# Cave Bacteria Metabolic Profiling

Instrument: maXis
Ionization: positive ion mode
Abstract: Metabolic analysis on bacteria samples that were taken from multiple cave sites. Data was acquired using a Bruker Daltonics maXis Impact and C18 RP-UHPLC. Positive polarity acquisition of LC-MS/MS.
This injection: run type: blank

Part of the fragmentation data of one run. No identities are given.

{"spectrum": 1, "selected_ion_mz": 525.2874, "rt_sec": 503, "peak_list": [[149.017, 6], [172.094, 10], [182.895, 5], [184.889, 22], [254.944, 6], [275.025, 7], [333.049, 6], [336.840, 6], [522.587, 6], [525.288, 100]]}

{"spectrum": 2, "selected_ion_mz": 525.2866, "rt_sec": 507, "peak_list": [[99.883, 6], [120.964, 6], [172.094, 6], [184.888, 7], [199.005, 5], [213.058, 6], [249.108, 6], [252.879, 8], [466.820, 6], [525.287, 100]]}

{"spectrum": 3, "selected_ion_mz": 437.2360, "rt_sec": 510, "peak_list": [[90.976, 5], [110.073, 6], [139.075, 6], [156.080, 5], [184.891, 7], [186.891, 5], [231.194, 6], [376.174, 5], [391.234, 5], [437.233, 100]]}

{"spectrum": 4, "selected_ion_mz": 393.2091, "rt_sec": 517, "peak_list": [[87.041, 14], [149.021, 21], [158.977, 13], [170.064, 14], [173.012, 12], [292.710, 13], [321.870, 13], [391.232, 19], [391.276, 19], [393.209, 100]]}

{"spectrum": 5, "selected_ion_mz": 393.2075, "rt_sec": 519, "peak_list": [[126.965, 23], [156.981, 17], [170.994, 31], [174.993, 32], [181.052, 19], [184.987, 22], [185.009, 25], [187.024, 17], [189.005, 39], [393.207, 100]]}

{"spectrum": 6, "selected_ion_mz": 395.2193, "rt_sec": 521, "peak_list": [[116.970, 38], [152.991, 35], [170.995, 38], [173.010, 40], [174.989, 100], [176.986, 42], [185.009, 35], [189.007, 57], [195.066, 36], [393.208, 81]]}

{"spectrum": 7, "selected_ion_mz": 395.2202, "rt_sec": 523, "peak_list": [[142.997, 23], [158.998, 25], [172.098, 18], [173.009, 35], [174.990, 21], [176.986, 22], [184.983, 42], [189.005, 54], [203.018, 21], [393.209, 100]]}

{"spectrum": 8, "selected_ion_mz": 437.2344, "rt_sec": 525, "peak_list": [[82.948, 8], [143.958, 7], [145.016, 10], [165.092, 7], [172.013, 7], [172.103, 7], [174.988, 10], [184.887, 15], [239.174, 7], [437.234, 100]]}

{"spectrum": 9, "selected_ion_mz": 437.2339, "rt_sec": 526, "peak_list": [[126.089, 6], [167.041, 6], [172.095, 7], [172.984, 6], [181.047, 6], [184.891, 9], [185.008, 10], [191.021, 6], [389.310, 6], [437.233, 100]]}

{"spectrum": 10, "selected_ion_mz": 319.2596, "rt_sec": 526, "peak_list": [[186.007, 14], [215.032, 16], [227.984, 15], [229.999, 14], [233.048, 13], [245.995, 31], [260.012, 65], [278.021, 78], [290.021, 71], [308.032, 100]]}

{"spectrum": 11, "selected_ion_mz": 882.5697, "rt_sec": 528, "peak_list": [[123.117, 5], [144.064, 9], [162.075, 63], [237.221, 5], [311.256, 10], [312.260, 4], [313.273, 6], [549.486, 100], [550.488, 32], [551.493, 9]]}

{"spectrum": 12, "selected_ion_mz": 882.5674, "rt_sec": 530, "peak_list": [[121.101, 8], [144.065, 9], [162.076, 70], [239.235, 12], [311.256, 18], [313.272, 14], [314.272, 9], [549.487, 100], [550.489, 37], [551.486, 13]]}

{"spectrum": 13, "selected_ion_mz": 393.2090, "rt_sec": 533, "peak_list": [[116.972, 13], [137.099, 9], [149.023, 11], [170.993, 13], [174.987, 17], [189.007, 13], [203.019, 10], [331.180, 11], [391.209, 10], [393.209, 100]]}

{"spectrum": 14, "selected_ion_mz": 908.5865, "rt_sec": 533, "peak_list": [[84.045, 7], [144.066, 10], [162.076, 61], [163.081, 14], [265.255, 7], [311.261, 12], [339.288, 8], [575.503, 100], [576.504, 49], [577.512, 14]]}

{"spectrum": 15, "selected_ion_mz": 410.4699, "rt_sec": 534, "peak_list": [[86.967, 8], [89.060, 12], [89.077, 8], [114.958, 9], [157.021, 9], [172.099, 12], [188.147, 9], [193.029, 9], [242.281, 9], [410.471, 100]]}

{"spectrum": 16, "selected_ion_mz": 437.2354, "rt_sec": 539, "peak_list": [[80.950, 7], [87.040, 7], [118.981, 7], [149.027, 7], [184.886, 17], [185.891, 9], [287.081, 8], [330.276, 7], [434.332, 10], [437.235, 100]]}

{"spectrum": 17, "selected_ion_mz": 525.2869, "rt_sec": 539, "peak_list": [[146.901, 6], [184.887, 13], [252.869, 7], [289.105, 7], [322.787, 5], [440.885, 6], [478.349, 7], [479.101, 6], [523.272, 6], [525.287, 100]]}

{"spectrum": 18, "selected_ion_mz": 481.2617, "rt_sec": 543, "peak_list": [[82.949, 6], [98.987, 5], [158.085, 5], [172.095, 8], [172.118, 8], [184.886, 11], [326.936, 6], [478.350, 7], [479.368, 5], [481.261, 100]]}

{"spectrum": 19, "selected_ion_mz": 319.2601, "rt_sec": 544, "peak_list": [[186.012, 6], [215.038, 15], [227.985, 22], [230.001, 20], [245.996, 37], [248.012, 18], [260.011, 73], [278.021, 98], [290.021, 73], [308.032, 100]]}

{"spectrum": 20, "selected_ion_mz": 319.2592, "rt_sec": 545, "peak_list": [[153.981, 10], [215.034, 20], [227.984, 15], [230.003, 12], [245.994, 26], [248.013, 26], [260.011, 79], [278.022, 78], [290.021, 79], [308.032, 100]]}

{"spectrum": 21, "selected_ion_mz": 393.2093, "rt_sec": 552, "peak_list": [[123.092, 10], [149.022, 14], [158.082, 14], [172.097, 19], [173.013, 12], [185.886, 13], [187.029, 13], [226.955, 13], [391.244, 10], [393.209, 100]]}

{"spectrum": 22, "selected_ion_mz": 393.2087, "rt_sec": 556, "peak_list": [[87.041, 11], [149.021, 23], [172.098, 18], [184.888, 13], [189.024, 16], [239.076, 13], [349.314, 10], [391.187, 18], [391.376, 10], [393.208, 100]]}

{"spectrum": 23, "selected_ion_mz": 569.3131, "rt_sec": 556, "peak_list": [[158.086, 10], [158.970, 12], [184.884, 20], [185.916, 12], [226.956, 12], [273.143, 11], [387.238, 15], [399.860, 11], [402.054, 10], [569.313, 100]]}

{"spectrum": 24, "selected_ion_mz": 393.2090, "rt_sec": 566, "peak_list": [[95.084, 8], [122.066, 10], [149.024, 16], [156.983, 8], [167.077, 9], [172.095, 12], [214.118, 8], [351.137, 7], [374.310, 8], [393.207, 100]]}

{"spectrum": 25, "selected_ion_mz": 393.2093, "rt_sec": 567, "peak_list": [[98.967, 10], [109.101, 8], [150.036, 8], [181.058, 8], [184.885, 10], [185.017, 9], [199.027, 8], [350.176, 8], [391.188, 9], [393.208, 100]]}

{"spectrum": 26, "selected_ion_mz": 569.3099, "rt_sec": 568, "peak_list": [[158.964, 18], [190.108, 10], [190.898, 9], [285.302, 9], [312.320, 9], [374.245, 9], [463.121, 10], [502.189, 15], [567.302, 11], [569.310, 100]]}

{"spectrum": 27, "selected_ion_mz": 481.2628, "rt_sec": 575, "peak_list": [[87.047, 7], [107.973, 6], [230.146, 6], [254.101, 13], [284.814, 8], [299.200, 5], [353.244, 6], [355.688, 6], [479.241, 10], [481.262, 100]]}

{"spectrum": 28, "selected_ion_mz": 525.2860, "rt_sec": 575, "peak_list": [[147.084, 4], [184.886, 11], [190.899, 12], [284.977, 4], [329.203, 5], [346.799, 4], [495.840, 5], [522.600, 8], [523.280, 6], [525.287, 100]]}

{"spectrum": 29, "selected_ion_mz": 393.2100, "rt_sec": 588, "peak_list": [[120.986, 9], [130.160, 12], [149.019, 13], [158.076, 17], [158.965, 16], [172.097, 21], [219.044, 9], [220.181, 10], [391.300, 10], [393.210, 100]]}

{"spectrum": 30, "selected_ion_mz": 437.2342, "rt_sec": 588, "peak_list": [[123.115, 8], [135.107, 5], [147.917, 7], [163.001, 5], [164.916, 8], [184.890, 9], [231.101, 5], [270.318, 6], [435.222, 6], [437.236, 100]]}

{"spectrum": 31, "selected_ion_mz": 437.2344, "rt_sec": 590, "peak_list": [[90.973, 6], [137.096, 6], [149.989, 6], [158.959, 8], [181.982, 6], [203.071, 7], [252.159, 6], [343.251, 6], [421.829, 6], [437.236, 100]]}

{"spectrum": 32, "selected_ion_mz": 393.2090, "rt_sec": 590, "peak_list": [[90.978, 13], [109.103, 8], [119.085, 14], [149.025, 9], [158.082, 14], [172.094, 11], [226.957, 9], [391.192, 11], [391.252, 21], [393.209, 100]]}

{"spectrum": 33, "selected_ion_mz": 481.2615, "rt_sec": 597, "peak_list": [[81.072, 8], [155.081, 6], [187.159, 5], [212.130, 5], [221.005, 5], [315.188, 5], [421.372, 5], [474.548, 6], [479.445, 5], [481.261, 100]]}

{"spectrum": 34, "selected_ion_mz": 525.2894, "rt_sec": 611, "peak_list": [[106.062, 6], [148.979, 10], [184.890, 7], [190.906, 10], [220.996, 7], [301.135, 6], [343.222, 6], [420.218, 7], [523.264, 12], [525.286, 100]]}

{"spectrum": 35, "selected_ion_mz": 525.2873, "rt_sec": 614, "peak_list": [[88.094, 9], [148.986, 7], [184.888, 12], [190.903, 8], [221.191, 7], [252.869, 7], [255.058, 10], [273.189, 7], [481.372, 10], [525.288, 100]]}

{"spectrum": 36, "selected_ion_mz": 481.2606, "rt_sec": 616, "peak_list": [[139.115, 11], [148.981, 20], [172.096, 16], [177.014, 11], [184.890, 13], [185.133, 10], [254.099, 11], [461.429, 10], [479.246, 23], [481.260, 100]]}

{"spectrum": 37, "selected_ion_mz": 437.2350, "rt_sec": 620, "peak_list": [[172.095, 12], [177.014, 14], [184.890, 15], [252.877, 11], [272.801, 10], [276.022, 10], [298.139, 10], [435.181, 12], [435.225, 11], [437.235, 100]]}

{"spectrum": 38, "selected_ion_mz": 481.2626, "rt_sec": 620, "peak_list": [[109.104, 9], [148.980, 12], [177.011, 11], [201.048, 9], [207.257, 9], [315.193, 12], [343.227, 14], [433.196, 10], [479.251, 15], [481.261, 100]]}

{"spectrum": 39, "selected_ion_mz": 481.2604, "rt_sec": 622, "peak_list": [[87.045, 11], [107.967, 11], [123.117, 12], [148.981, 12], [172.099, 15], [178.062, 12], [254.094, 17], [274.798, 11], [343.221, 15], [481.260, 100]]}

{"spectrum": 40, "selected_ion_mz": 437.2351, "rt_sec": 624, "peak_list": [[139.140, 8], [162.998, 9], [172.104, 8], [184.887, 10], [231.096, 10], [233.958, 9], [303.153, 16], [333.180, 9], [403.366, 8], [437.233, 100]]}

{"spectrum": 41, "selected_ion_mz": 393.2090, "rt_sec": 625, "peak_list": [[117.070, 13], [120.988, 22], [134.097, 20], [149.022, 21], [149.134, 13], [158.963, 28], [198.996, 15], [226.947, 14], [391.196, 15], [393.208, 100]]}

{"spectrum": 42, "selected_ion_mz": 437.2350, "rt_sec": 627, "peak_list": [[95.088, 13], [148.981, 24], [162.992, 19], [177.005, 12], [177.092, 13], [184.888, 16], [185.889, 15], [301.178, 17], [434.328, 12], [437.234, 100]]}

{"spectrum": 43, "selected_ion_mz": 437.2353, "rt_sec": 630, "peak_list": [[90.975, 19], [162.998, 14], [180.065, 12], [184.888, 15], [184.982, 17], [197.044, 13], [268.115, 12], [401.250, 12], [435.218, 13], [437.237, 100]]}

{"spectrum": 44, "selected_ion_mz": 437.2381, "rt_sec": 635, "peak_list": [[115.089, 11], [139.112, 12], [162.996, 16], [176.841, 12], [213.011, 10], [216.931, 10], [252.127, 11], [299.180, 11], [390.355, 10], [437.236, 100]]}

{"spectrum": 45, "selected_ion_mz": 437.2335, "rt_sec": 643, "peak_list": [[162.998, 23], [165.131, 12], [172.094, 14], [184.885, 18], [203.068, 13], [231.992, 13], [273.143, 13], [301.174, 15], [313.126, 12], [437.233, 100]]}

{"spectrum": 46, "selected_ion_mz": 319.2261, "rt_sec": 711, "peak_list": [[153.982, 11], [215.035, 17], [227.985, 22], [230.002, 20], [245.995, 33], [248.011, 14], [260.012, 85], [278.022, 90], [290.021, 74], [308.033, 100]]}

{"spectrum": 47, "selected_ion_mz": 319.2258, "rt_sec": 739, "peak_list": [[186.008, 13], [215.036, 16], [227.986, 25], [230.002, 20], [245.997, 41], [248.014, 20], [260.012, 77], [278.023, 100], [290.022, 87], [308.033, 98]]}

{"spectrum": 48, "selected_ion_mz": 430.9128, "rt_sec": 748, "peak_list": [[87.048, 20], [90.976, 35], [158.964, 100], [160.139, 18], [185.006, 17], [205.020, 18], [217.086, 15], [226.949, 54], [429.247, 18], [429.328, 28]]}

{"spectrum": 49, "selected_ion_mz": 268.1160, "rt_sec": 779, "peak_list": [[74.067, 9], [87.047, 20], [101.060, 100], [119.975, 10], [140.987, 10], [172.098, 21], [186.114, 53], [195.098, 10], [225.149, 10], [266.194, 10]]}

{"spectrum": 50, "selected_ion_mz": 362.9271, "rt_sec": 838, "peak_list": [[90.976, 46], [158.963, 100], [169.054, 19], [183.051, 19], [226.952, 32], [227.023, 21], [257.235, 18], [319.234, 18], [361.153, 31], [361.337, 25]]}
